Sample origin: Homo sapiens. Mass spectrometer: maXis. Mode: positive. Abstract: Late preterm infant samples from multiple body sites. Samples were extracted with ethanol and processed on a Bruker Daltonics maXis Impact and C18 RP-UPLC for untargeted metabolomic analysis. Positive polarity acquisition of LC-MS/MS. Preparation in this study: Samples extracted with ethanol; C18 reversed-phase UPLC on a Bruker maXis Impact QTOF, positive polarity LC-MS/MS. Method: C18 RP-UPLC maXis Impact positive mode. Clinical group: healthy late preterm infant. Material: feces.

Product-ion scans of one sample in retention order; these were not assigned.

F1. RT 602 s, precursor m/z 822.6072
strong (>30%): 117.092 175.134 108.087 115.076 157.124 233.176 99.081 87.044 137.107
medium (5-30%): 166.128 291.217 176.139 349.261 425.312 159.140 367.273 101.096 231.160 309.228 173.119 204.154 251.189 118.097 133.086 158.128 483.356 116.080 234.183
weak (<5%): 426.326 215.165 195.151 81.071 200.125 541.402 79.067

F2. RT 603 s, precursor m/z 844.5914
strong (>30%): 844.590
medium (5-30%): 447.295 389.255 563.382 505.337 621.426 679.465 117.092 175.134
weak (<5%): 737.508 233.176 795.551 186.125 157.104 99.081 157.123 738.518 331.212 313.201 115.076 273.187 564.384 622.427 796.554 244.169 215.146 506.337 680.470 371.243 387.241 448.301 619.405 561.371 302.210 842.608 291.220

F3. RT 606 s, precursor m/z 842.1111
strong (>30%): 117.092 447.298 389.252 563.382 175.136 505.336 679.466 621.422 233.175 157.122 795.546 737.504 157.106 99.081 186.127
medium (5-30%): 622.419 680.468 506.344 331.214 115.074 108.086 738.507 215.147 313.200 796.552 503.322 273.190 177.120 564.380 448.305 445.278 166.130 390.254 302.206 87.044 387.236

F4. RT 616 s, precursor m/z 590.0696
strong (>30%): 590.070
medium (5-30%): 174.072 232.116 203.095 249.064 261.139 389.251 563.381 447.297 505.337 307.106 155.081 175.071 365.147 204.090
weak (<5%): 233.114 251.059 262.136 209.033 290.158 247.048 539.273 423.188 328.182 467.818 175.133 309.102 380.250 191.022 481.230 205.088 540.293 115.077

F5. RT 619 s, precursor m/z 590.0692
strong (>30%): 590.071
medium (5-30%): 174.074 232.115 203.094 249.062 505.339 447.290 365.148 175.070 247.051 233.112 307.108 563.383 262.131 155.080 251.060
weak (<5%): 209.033 204.091 423.190 309.097 389.261 305.089 564.387 290.157 211.024 448.310 328.188 154.054 157.106 539.276

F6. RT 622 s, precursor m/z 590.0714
strong (>30%): 590.072
medium (5-30%): 155.082 203.096 117.090 175.133 232.116 99.082 115.077 87.045 505.339 174.074 563.385 249.062 209.033 481.236 204.090 157.123 182.068 313.202 307.101 467.317 587.565 347.138 247.047 483.232 175.070 539.263 588.069 291.155 193.772 262.140 365.141
weak (<5%): 541.285 233.119

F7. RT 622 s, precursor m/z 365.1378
strong (>30%): 365.138
medium (5-30%): 243.101

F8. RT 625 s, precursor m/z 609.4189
strong (>30%): 609.417
medium (5-30%): 155.079 174.073 389.254 99.082 203.092 563.380 249.065 505.337 268.301 232.115 447.295 233.115 117.091 261.135
weak (<5%): 209.032 539.277 175.072 262.137 365.148 380.245 307.105 290.158 247.054 251.063 115.075 313.201 481.233 445.285 269.307 429.291 503.316 340.357 331.208 438.289 496.330

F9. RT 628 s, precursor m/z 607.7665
strong (>30%): 389.253 174.073 232.116 203.093 447.294 563.383 505.331 117.092 261.134 155.079 438.293 409.267 249.064 438.792
medium (5-30%): 380.249 175.133 313.199 233.113 307.104 496.334 175.071 99.083 157.120 204.093 539.271 305.088 186.124 365.147 467.810 597.316 467.306 290.156 481.231

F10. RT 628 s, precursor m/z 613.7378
strong (>30%): 610.422 610.087 563.384 174.072
medium (5-30%): 232.115 203.095 175.070 307.105 249.063 505.333 423.192 610.757 251.060 209.031 481.236 261.136 447.298 609.754 155.079 597.317 247.047 305.087 539.275 365.147 389.250 290.158 207.017 233.110 424.195 117.090 448.300 611.084 541.273 309.101 289.094 175.135

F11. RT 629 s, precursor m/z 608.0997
strong (>30%): 203.094 174.071 447.295 232.113 389.253 249.063 155.081 261.136 563.378 505.336 204.091 175.134 409.267 117.092
medium (5-30%): 380.246 365.146 209.031 175.070 186.126 438.287 597.316 467.315 539.272 307.108 233.115 262.135 481.233 115.075 313.203 290.154 331.214 496.330 251.064 157.123 423.179 99.081

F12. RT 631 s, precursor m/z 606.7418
strong (>30%): 232.117 447.293 389.251 203.095 174.073 505.340 249.064 261.137 155.080 117.092 175.071 204.093 99.083 380.252 365.151
medium (5-30%): 467.311 438.288 563.376 290.156 409.269 390.256 423.190 313.204 233.112 115.077 409.770 175.133 331.212 448.300 526.360 467.815 328.180 597.320 157.123 251.057 438.793

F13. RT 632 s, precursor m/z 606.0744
strong (>30%): 409.269 447.299 174.072 232.116 203.093 155.081 389.254 563.379 186.125 380.250 505.334 261.135 233.113 204.092 438.289 249.061 117.091 448.299 438.791 467.312 313.198 99.082 506.339 409.769 175.072 539.271 371.244 525.350
medium (5-30%): 209.032 351.228 564.391 603.412 157.109 331.210 481.227 251.060

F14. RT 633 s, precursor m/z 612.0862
strong (>30%): 609.419 609.752 610.088
medium (5-30%): 610.421 505.341 447.298 307.105 249.063 563.383 423.193 597.313 365.148
weak (<5%): 539.277 232.115 174.070 117.091 155.080

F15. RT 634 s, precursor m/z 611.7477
strong (>30%): 609.418 609.754 610.087
medium (5-30%): 505.336 563.375 609.344 117.091 232.119 447.293 174.074 233.109
weak (<5%): 249.064 597.317 203.093 99.082 209.034

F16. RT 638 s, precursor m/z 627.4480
strong (>30%): 624.039 174.074 621.421 232.115
medium (5-30%): 505.338 447.296 203.095 117.090 389.252 249.065 563.382 175.134 503.316 115.076 496.328 542.015 261.136 157.103 233.116 409.774 625.041 380.249 331.216 506.344 157.124 409.280 186.126 438.288 619.408 539.274 204.091 307.108 371.242 448.295 468.316 445.279

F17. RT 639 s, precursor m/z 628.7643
strong (>30%): 628.765
medium (5-30%): 232.114 505.337 117.092 621.422 174.073 409.271 447.295 563.378 203.095 389.250
weak (<5%): 249.064 204.088 438.797 438.291 496.336 175.068 233.112 155.079 467.310 175.132 380.249 525.352 209.034 290.156 261.137 313.200 539.274 247.049 115.076 307.112 331.210 99.081 467.814 371.240 506.343

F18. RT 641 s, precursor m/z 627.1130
strong (>30%): 624.036 117.092 505.335 232.115 447.295 389.254 203.095 563.378 467.311 409.266 174.074
medium (5-30%): 438.293 175.133 496.331 621.420 261.135 249.064 313.200 155.080 380.251 204.093 371.241 409.767 175.070 539.276 328.182 623.041 233.175 186.124 564.386 622.427 496.834 438.792 115.074 99.081 597.313

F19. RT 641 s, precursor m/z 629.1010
strong (>30%): 629.100
medium (5-30%): 621.421 563.381 174.072 447.295 389.254 505.340 117.092 261.138 155.079
weak (<5%): 467.312 496.331 409.271 232.112 203.092 204.092 380.247 331.208 438.792 99.081 313.201 249.061 438.294 175.132 247.050 307.108 157.123 622.428 209.033 467.814 445.278 539.273 233.177 525.358 423.192 233.115

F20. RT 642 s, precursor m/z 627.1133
strong (>30%): 624.038 447.295 621.422 389.253 505.336 232.114 563.378 203.094 174.073 117.091 155.079 438.289 331.212 175.072 175.134 409.270 261.137 496.335
medium (5-30%): 525.354 380.251 157.105 115.076 249.062 467.310 290.159 467.816 313.200 380.751 157.123 351.229 99.080 622.422 204.093 506.342 481.232 307.106

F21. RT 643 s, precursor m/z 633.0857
strong (>30%): 629.434 629.767 630.102 174.073 203.094 232.114 249.064 621.424
medium (5-30%): 505.335 563.379 423.192 365.145 155.080 447.294 261.136 629.101 307.107 247.046 481.233 175.073 630.436 233.113 209.036 389.253 99.081 539.279 305.090 597.324 204.093 211.029 207.016 117.091 251.057 541.272 564.383 622.424

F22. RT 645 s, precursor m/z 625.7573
strong (>30%): 623.035 622.032
medium (5-30%): 624.037 540.007 447.294 541.008 389.251 621.420 203.092 505.331 232.114 174.072 563.382 558.017
weak (<5%): 117.092 409.268 175.134 477.992 438.294 438.791

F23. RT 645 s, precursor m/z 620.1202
strong (>30%): 540.009 477.990 558.018
medium (5-30%): 393.973 475.994 455.990 415.975 447.294 389.252 413.977 505.335 438.294 331.955 351.962 541.012 117.092 409.273 175.133 467.310 563.381 380.248 289.946 457.988 525.352
weak (<5%): 287.948 467.815 331.209 478.987 313.199 353.955 373.965 496.327 559.024

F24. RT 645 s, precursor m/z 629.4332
strong (>30%): 629.434
medium (5-30%): 447.296 563.377 621.420 389.253 117.091 232.114 174.073 203.094 505.335 409.271 496.334 438.289 175.071 380.249 249.064 467.309 233.114 365.150 247.048 564.382 261.135 622.425 331.212 175.135 506.346 307.105
weak (<5%): 204.092 262.132 87.045 115.075 233.177 251.059 423.188 99.082 371.240

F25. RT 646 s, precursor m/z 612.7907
strong (>30%): 117.091 108.086 87.045 175.134 389.254 137.107 166.130 99.081 447.295 157.123 505.336
medium (5-30%): 115.076 563.379 233.176 195.149 176.139 506.340 564.384 313.199 448.296 157.101 429.284 331.210 255.157 291.217 158.126 186.127 371.238 487.319 390.256 314.203 215.151 79.069 367.274 97.064 231.158

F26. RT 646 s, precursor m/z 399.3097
strong (>30%): 399.311
medium (5-30%): 396.423 397.429 397.299
weak (<5%): 133.974

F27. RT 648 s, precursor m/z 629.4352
strong (>30%): 629.435
medium (5-30%): 563.379 621.422 505.334 203.094 447.290 389.253 174.073 409.268 249.062 496.334 117.091 204.091 175.133 233.112 467.310 155.080 175.072 261.137 342.224 438.291 331.208 313.203 380.248 232.117 157.122 448.300 380.751 371.244 622.415 409.772 539.276 467.814 365.147 99.081 307.107

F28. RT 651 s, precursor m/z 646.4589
strong (>30%): 505.337 389.254 337.106 232.116 174.073 117.091 621.418 409.266 447.294 563.380 175.136 467.311 438.297 261.136 115.075 496.335 203.096 233.115 87.044 157.120 186.122 155.077 622.428 445.282 249.065
medium (5-30%): 233.174 561.362 380.249 539.271 496.832 467.812 597.323 409.774 307.108 554.375 503.331

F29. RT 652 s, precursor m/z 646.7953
strong (>30%): 447.296 337.107 505.338 389.254 175.134 621.418 117.092 438.289 174.073 115.076 563.381 261.134 380.247 371.240 409.272 233.177 232.113 313.205 331.212 157.101 496.834 525.353 503.325 467.310 387.240 380.747
medium (5-30%): 290.154 203.095 99.079 186.126 438.797 155.079 445.280 564.387 619.412 249.063

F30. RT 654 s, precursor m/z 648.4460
strong (>30%): 648.447
medium (5-30%): 337.106 447.294 621.425 505.339 563.381 389.254 438.291 174.074 232.115 496.329 175.135 380.248 409.266 467.310 203.093
weak (<5%): 204.094 115.076 117.091 186.125 261.136 554.375 525.353 481.232 438.791 157.124 249.063 380.749 307.107 233.115 564.385 233.176 351.230 448.302 99.081 87.045
